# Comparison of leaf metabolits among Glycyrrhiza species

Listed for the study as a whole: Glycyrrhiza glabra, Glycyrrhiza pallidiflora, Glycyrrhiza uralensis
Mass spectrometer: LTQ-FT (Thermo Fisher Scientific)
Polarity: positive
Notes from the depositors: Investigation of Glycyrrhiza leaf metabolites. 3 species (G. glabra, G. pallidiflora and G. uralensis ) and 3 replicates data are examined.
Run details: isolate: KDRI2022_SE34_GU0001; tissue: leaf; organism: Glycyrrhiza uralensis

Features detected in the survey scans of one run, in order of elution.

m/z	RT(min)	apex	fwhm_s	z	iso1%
461.185	23.42	2.2e4	10	1	21
456.230	23.42	2.0e4	12	1	22
439.212	23.42	1.9e4	9	-	-
940.310	23.42	1.6e4	10	-	-
843.220	23.45	2.4e4	11	1	27
461.194	23.45	2.1e4	10	-	-
597.158	23.49	3.8e4	11	1	29
619.154	23.49	2.1e4	12	-	-
619.138	23.49	2.0e4	11	1	28
439.158	23.52	7.5e4	12	1	14
434.202	23.52	3.1e4	9	1	27
404.119	23.52	2.5e4	8	-	-
528.121	23.52	2.2e4	8	-	-
883.210	23.52	1.6e4	21	1	33
1005.249	23.52	1.6e4	8	-	-
235.181	23.56	9.0e4	7	-	-
380.032	23.56	5.3e4	23	-	-
423.076	23.56	2.1e4	7	-	-
633.143	23.58	8.7e4	10	1	19
611.136	23.58	5.2e4	11	1	41
1019.229	23.58	1.8e4	11	-	-
635.092	23.58	1.7e4	18	-	-
309.998	23.60	4.9e4	37	-	-
811.921	23.60	1.5e4	35	-	-
387.093	23.63	3.0e4	20	-	-
423.076	23.63	2.6e4	11	-	-
329.157	23.63	2.1e4	7	-	-
235.181	23.65	7.6e4	6	-	-
476.176	23.68	2.8e4	8	-	-
433.129	23.68	1.7e4	9	-	-
455.116	23.71	8.9e4	11	1	22
380.032	23.71	5.3e4	17	-	-
376.029	23.71	4.6e4	698	-	-
889.197	23.71	2.4e4	18	-	-
433.122	23.71	2.1e4	13	-	-
329.157	23.71	1.6e4	7	-	-
443.095	23.71	1.6e4	8	-	-
409.074	23.73	7.9e4	20	1	20
404.119	23.73	4.6e4	20	1	21
776.225	23.73	3.4e4	10	1	30
